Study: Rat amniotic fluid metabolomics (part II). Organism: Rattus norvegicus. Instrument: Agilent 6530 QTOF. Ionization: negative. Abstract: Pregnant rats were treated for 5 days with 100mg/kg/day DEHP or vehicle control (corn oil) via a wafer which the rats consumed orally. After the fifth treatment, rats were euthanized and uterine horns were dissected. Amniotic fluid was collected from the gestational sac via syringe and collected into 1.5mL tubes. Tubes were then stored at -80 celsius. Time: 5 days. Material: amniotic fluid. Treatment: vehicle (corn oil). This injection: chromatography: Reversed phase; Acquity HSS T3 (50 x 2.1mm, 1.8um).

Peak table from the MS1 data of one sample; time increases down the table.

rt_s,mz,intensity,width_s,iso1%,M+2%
1318,724.304,4.5e3,4,34,-
1318,786.275,3.2e3,4,39,15
1318,854.261,1.9e3,4,42,-
1318,714.272,1.8e3,4,-,-
1318,583.327,1.7e3,4,-,-
1318,792.289,1.5e3,5,-,-
1318,172.868,1.2e3,22,-,-
1318,672.284,1.1e3,6,-,-
1319,680.316,2.5e3,4,41,-
1319,594.301,1.9e3,3,32,-
1319,708.257,1.8e3,4,-,-
1319,742.277,1.7e3,4,44,-
1319,776.246,1.3e3,4,38,53
1319,215.034,1.1e3,17,-,-
1319,518.285,1.1e3,3,-,-
1319,381.260,3.9e3,11,-,-
1319,369.242,2.4e3,12,28,-
1319,380.263,1.4e3,5,-,-
1319,502.144,1.3e3,18,46,-
1320,135.899,1.4e3,44,-,-
1320,654.236,3.4e3,3,31,-
1320,600.205,3.1e3,3,44,-
1320,630.236,2.6e3,4,-,-
1320,558.237,1.9e3,3,42,36
1320,728.243,1.2e3,6,-,-
1320,498.318,1.2e3,4,-,-
1320,626.212,1.1e3,4,-,-
1320,766.218,1.0e3,5,-,-
1320,160.940,9.8e2,17,-,-
1321,624.204,4.1e3,2,-,-
1321,790.207,1.2e3,3,-,-
1321,644.209,9.9e2,3,-,-
1321,552.328,1.6e3,3,-,-
1321,248.965,1.5e3,6,-,-
1321,440.891,1.0e3,4,-,-
1321,393.279,1.0e3,13,-,-
1322,136.892,2.8e3,29,-,-
1322,232.917,1.3e3,4,-,-
1322,279.171,1.0e3,7,-,-
1322,121.905,1.5e3,33,-,-
